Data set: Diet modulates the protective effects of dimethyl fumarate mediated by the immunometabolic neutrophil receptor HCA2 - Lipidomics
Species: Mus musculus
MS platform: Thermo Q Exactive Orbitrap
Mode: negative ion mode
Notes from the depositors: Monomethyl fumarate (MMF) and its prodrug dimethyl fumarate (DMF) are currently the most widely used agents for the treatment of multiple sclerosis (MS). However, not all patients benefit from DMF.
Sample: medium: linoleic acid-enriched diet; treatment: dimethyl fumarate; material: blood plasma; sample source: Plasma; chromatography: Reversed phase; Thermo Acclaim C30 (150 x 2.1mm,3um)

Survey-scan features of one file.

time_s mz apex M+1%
578 1631.108 6.2e5 115
578 1686.168 6.0e5 84
578 911.563 5.9e5 -
578 2577.652 4.1e5 130
578 2530.679 3.8e5 -
578 2544.676 3.6e5 139
578 2603.662 3.4e5 136
578 2488.702 3.2e5 163
578 2427.683 3.0e5 95
578 2465.703 3.0e5 -
578 985.471 2.7e5 -
578 967.555 2.7e5 -
578 2570.685 2.2e5 181
578 2543.690 1.2e5 -
582 819.578 8.6e5 -
582 750.545 4.7e5 -
582 2520.668 4.1e5 150
582 1787.134 3.4e5 94
582 1531.092 3.2e5 -
582 2472.737 3.2e5 -
582 756.519 2.1e5 -
582 1711.100 1.8e5 73
582 2591.664 1.6e5 -
586 946.579 7.1e5 64
586 1021.525 5.8e5 51
586 899.567 4.8e5 -
586 1730.154 4.5e5 90
586 2515.718 3.3e5 -
586 676.529 3.1e5 -
586 1805.100 2.8e5 129
586 898.617 2.2e5 -
586 1831.114 2.1e5 83
586 2492.714 1.9e5 -
586 2614.676 1.5e5 -
589 1707.154 8.8e5 -
589 780.556 7.5e5 58
589 1625.157 5.2e5 -
589 799.534 3.1e5 -
589 1733.172 2.9e5 -
589 844.561 2.0e5 -
589 1800.157 1.6e5 88
589 1741.133 1.6e5 -
589 1757.177 1.5e5 -
593 762.567 9.8e5 46
593 1646.129 7.5e5 47
593 908.564 5.6e5 48
593 1713.110 3.6e5 84
593 791.606 2.9e5 -
593 1718.161 2.4e5 -
593 1655.135 2.1e5 -
593 976.552 2.0e5 -
593 1842.128 2.0e5 102
593 1725.119 1.6e5 -
593 1884.099 1.5e5 -
593 1723.117 1.3e5 -
593 989.557 1.3e5 -
593 936.595 1.1e5 -
596 990.568 7.3e5 59
596 1032.539 5.4e5 62
596 997.526 3.5e5 -
596 848.604 2.9e5 40
596 1100.526 2.6e5 58
596 871.549 2.1e5 -
596 934.581 1.7e5 -
596 894.548 1.1e5 -
600 832.513 8.2e5 50
600 777.541 8.0e5 -
600 1058.556 3.8e5 60
600 900.500 3.5e5 -
600 938.535 2.0e5 -
600 1126.543 1.8e5 -
600 890.593 9.3e4 -
603 952.552 4.5e5 -
603 361.163 4.0e5 -
603 1722.120 1.5e5 -
603 405.190 1.0e5 -
603 1793.110 9.3e4 -
606 906.583 1.0e6 46
606 786.567 1.0e6 47
606 1759.155 2.8e5 -
606 1736.131 2.6e5 -
606 726.545 1.7e5 -
606 1717.162 1.6e5 -
606 942.549 1.5e5 -
606 978.566 1.3e5 -
610 1626.170 7.7e5 88
610 779.580 7.5e5 -
610 1690.167 6.8e5 95
610 1668.141 5.2e5 -
610 2383.721 4.7e5 -
610 2531.691 4.4e5 128
610 819.552 4.1e5 78
610 1816.112 3.5e5 89
610 2453.709 2.9e5 -
610 2408.745 2.6e5 96
610 2600.684 2.1e5 -
610 2476.751 1.7e5 -
610 1726.123 1.3e5 -
610 2438.700 1.2e5 -
613 2463.711 1.0e6 153
613 2421.734 9.9e5 148
613 872.604 7.9e5 51
613 769.502 5.8e5 -
613 2489.722 5.3e5 151
613 910.580 5.2e5 50
613 845.565 3.8e5 -
613 1532.103 3.3e5 122
613 1684.155 2.8e5 -
613 2432.753 1.8e5 118
617 2473.753 9.2e5 65
617 2515.724 6.5e5 62
617 2541.737 4.2e5 -
617 1676.183 2.4e5 -
617 1652.180 2.4e5 -
617 900.572 1.5e5 -
621 1014.568 6.5e5 -
621 1561.185 6.4e5 -
621 854.678 4.2e5 -
621 1631.136 3.0e5 -
621 1800.146 2.8e5 -
621 2461.739 2.2e5 -
621 2437.723 1.4e5 -
625 536.505 1.0e6 -
625 815.601 6.6e5 -
625 800.546 6.6e5 -
625 1656.143 5.2e5 94
625 836.584 5.0e5 -
625 2371.731 5.0e5 128
625 864.612 2.5e5 -
625 782.571 2.5e5 -
625 2441.717 2.4e5 -
629 1671.143 7.5e5 80
629 2347.720 7.1e5 145
629 1701.133 5.3e5 -
629 1603.164 4.1e5 -
629 2431.719 4.0e5 -
629 2459.696 2.6e5 -
629 2316.693 1.9e5 -
632 258.420 8.6e5 -
632 258.197 7.6e5 -
632 281.248 7.2e5 -
632 2213.429 4.9e5 99
632 2407.718 4.4e5 -
632 391.291 4.2e5 -
632 673.481 4.2e5 -
632 391.040 3.9e5 -
632 886.580 3.5e5 -
632 2343.702 3.4e5 -
632 1581.152 3.0e5 119
632 258.301 2.9e5 -
632 2362.731 2.8e5 117
636 1495.997 9.6e5 -
636 698.514 9.2e5 -
636 796.546 9.2e5 46
636 1554.123 5.9e5 88
636 1608.178 5.3e5 -
636 941.556 2.8e5 -
640 2417.719 1.0e6 109
640 821.565 6.8e5 -
640 1604.171 5.7e5 -
640 1700.127 5.1e5 -
640 2460.698 4.2e5 59
640 820.562 2.3e5 -
640 812.543 2.0e5 -
643 845.611 7.7e5 -
643 2444.742 5.2e5 -
647 808.551 5.1e5 54
647 1629.176 3.3e5 -
647 1576.134 2.8e5 49
647 948.595 2.3e5 -
650 1678.202 7.0e5 119
650 795.518 6.2e5 -
650 871.578 6.1e5 -
650 855.486 5.8e5 -
650 741.589 4.8e5 -
650 2517.752 4.2e5 221
650 2421.746 2.9e5 -
650 782.535 2.5e5 -
650 1689.187 2.2e5 -
653 864.612 9.0e5 61
653 814.597 8.1e5 -
653 2491.738 5.0e5 175
653 936.598 4.8e5 48
653 1652.188 2.6e5 107
653 1657.167 2.1e5 -
657 833.555 1.0e6 -
657 1800.155 7.3e5 147
657 2611.734 4.7e5 54
657 1750.143 2.7e5 -
660 840.610 6.4e5 -
660 2586.729 6.1e5 -
660 1454.867 4.1e5 -
660 703.550 2.6e5 -
664 2482.738 7.2e5 158
664 2562.724 5.9e5 -
664 2494.750 5.5e5 110
664 2526.715 4.3e5 180
664 1809.128 2.5e5 -
667 267.092 7.9e5 -
667 1502.118 7.2e5 -
667 266.869 7.1e5 60
667 2375.750 6.7e5 139
667 774.547 5.7e5 -
667 404.047 3.7e5 42
667 2415.780 3.6e5 88
667 279.233 3.4e5 -
667 266.972 3.2e5 -
667 2378.754 3.1e5 -
667 1763.116 2.2e5 -
671 266.981 1.0e6 -
671 830.722 9.1e5 -
671 584.525 5.9e5 -
671 777.616 5.8e5 -
671 1606.160 5.3e5 105
671 770.646 4.3e5 -
671 872.605 3.8e5 -
671 404.298 3.7e5 -
671 1660.201 3.6e5 137
671 2391.758 2.8e5 112
671 1634.183 2.7e5 -
671 699.496 2.4e5 -
671 2418.769 2.2e5 -
671 283.264 1.3e5 -
674 847.584 6.4e5 -
674 912.592 5.0e5 -
678 850.562 7.0e5 -
678 1391.927 6.0e5 92
678 758.536 5.1e5 -
678 1628.187 4.9e5 123
678 1605.189 4.6e5 -
678 793.557 4.0e5 -
678 862.597 4.0e5 -
678 838.557 2.4e5 44
680 2406.703 8.7e5 -
680 2537.733 5.0e5 164
680 827.564 4.5e5 -
680 1644.960 4.1e5 75
680 2474.686 3.8e5 -
680 2605.722 2.4e5 125
680 2434.735 1.8e5 167
684 834.566 9.6e5 47
684 1649.159 9.3e5 102
684 931.553 7.9e5 58
684 902.517 6.0e5 -
684 1639.239 5.3e5 -
684 1688.094 5.2e5 101
684 1717.144 3.9e5 -
684 782.569 2.9e5 61
684 1719.152 2.0e5 -
684 853.579 9.9e4 -
687 793.623 7.9e5 52
687 921.633 6.8e5 55
687 1820.146 6.7e5 98
687 892.608 5.2e5 57
687 1707.229 2.8e5 -
687 798.611 2.2e5 -
687 582.547 2.0e5 -
687 910.578 1.9e5 -
687 1726.144 1.7e5 -
687 2674.713 1.5e5 -
687 981.586 1.4e5 -
687 1777.157 1.4e5 -
687 1775.213 1.2e5 -
691 1102.543 6.5e5 -
691 901.589 6.3e5 42
691 815.633 4.8e5 -
691 872.565 3.7e5 -
691 1888.132 3.1e5 104
691 990.569 2.1e5 -
691 1048.569 1.3e5 -
691 808.588 1.0e5 -
694 789.615 9.3e5 50
694 762.567 8.1e5 48
694 792.579 6.0e5 -
694 1618.945 3.4e5 -
694 729.593 2.2e5 -
694 702.545 1.7e5 -
697 810.527 1.0e6 55
697 1711.191 7.2e5 -
697 1528.132 4.6e5 69
697 1852.190 3.9e5 85
697 1779.179 3.4e5 -
697 780.592 3.1e5 -
697 1652.221 2.9e5 108
697 1626.206 2.0e5 82
697 1847.166 1.9e5 -
697 1722.194 1.8e5 94
697 890.628 1.6e5 -
697 1648.141 1.5e5 -
697 1480.889 1.4e5 96
701 1578.146 8.5e5 96
701 1784.202 7.9e5 111
701 1654.207 7.9e5 79
701 2527.814 6.4e5 138
701 2596.800 5.5e5 89
701 886.580 4.7e5 -
701 2477.798 3.8e5 134
701 870.579 3.4e5 70
701 2467.801 3.1e5 -
701 2546.781 3.0e5 233
701 788.546 2.8e5 -
701 1677.228 2.7e5 -
701 962.610 2.4e5 -
701 2521.785 2.4e5 101
701 897.597 2.1e5 -
701 2663.779 1.9e5 124
701 1624.139 1.9e5 -
701 2534.784 1.7e5 -
701 728.562 1.6e5 -
701 2536.793 1.5e5 -
701 1600.187 1.4e5 98
701 1651.211 1.4e5 -
704 2571.797 7.0e5 169
704 724.530 6.7e5 -
704 900.635 5.6e5 76
704 2453.796 3.6e5 122
704 2639.782 3.1e5 156
704 848.582 3.0e5 -
704 797.531 3.0e5 -
704 1658.205 2.7e5 81
704 1682.217 2.5e5 -
704 857.501 2.0e5 -
704 855.950 2.0e5 -
704 2441.791 2.0e5 114
704 2465.798 1.8e5 -
704 1562.150 1.6e5 -
704 2469.799 1.5e5 -
704 2589.769 1.5e5 102
704 2512.793 1.3e5 -
704 1728.163 9.8e4 -
704 1155.608 9.6e4 -
704 1104.788 9.3e4 -
704 2563.781 8.3e4 114
708 846.580 9.5e5 -
708 1828.188 6.6e5 114
708 1472.882 6.1e5 70
708 1586.149 5.0e5 115
708 1712.189 3.5e5 -
708 856.720 3.4e5 68
708 2615.783 3.4e5 165
708 1698.186 3.3e5 103
708 800.563 3.2e5 -
708 2708.772 1.9e5 94
708 874.605 1.6e5 -
708 1686.199 1.6e5 -
708 2509.793 1.6e5 116
708 1726.179 1.4e5 -
708 986.568 1.4e5 -
708 1156.604 1.3e5 -
708 1751.215 1.1e5 -
708 2538.773 1.1e5 -
708 2578.774 1.0e5 123
708 2658.764 9.3e4 117
708 2777.763 8.8e4 -
711 784.551 4.7e5 -
711 841.649 4.1e5 -
711 842.535 3.8e5 69
711 1002.538 3.5e5 -
711 1896.177 2.8e5 94
711 1470.869 2.3e5 -
711 2683.760 1.8e5 157
711 1766.176 1.6e5 113
711 2631.754 1.1e5 80
711 835.605 1.1e5 -
711 2592.770 9.8e4 -
714 838.598 1.0e6 53
714 810.566 1.0e6 55
714 704.561 6.8e5 38
714 1576.189 2.7e5 127
714 1646.197 1.3e5 -
714 1848.165 1.2e5 -
714 954.570 1.2e5 -
714 2751.739 1.2e5 120
714 1964.163 1.1e5 123
714 2414.800 1.0e5 -
714 1152.563 9.1e4 -
714 1835.161 7.5e4 -
714 2675.740 7.5e4 -
718 1602.205 6.3e5 93
718 1872.176 5.7e5 111
718 1778.173 2.9e5 -
718 1713.188 1.9e5 -
718 1846.163 1.8e5 -
718 1780.178 1.6e5 65
718 1794.164 1.2e5 -
718 853.579 1.0e5 -
720 850.644 1.1e6 58
720 804.637 4.9e5 57
720 361.163 4.8e5 -
720 1940.164 3.6e5 93
720 1807.195 3.4e5 -
720 1740.205 2.4e5 -
720 982.556 2.3e5 66
720 1680.222 2.1e5 113
720 815.631 1.9e5 -
720 1050.543 1.8e5 63
720 915.567 1.7e5 76
720 1748.212 1.5e5 98
720 894.547 1.3e5 -
720 879.660 1.2e5 -
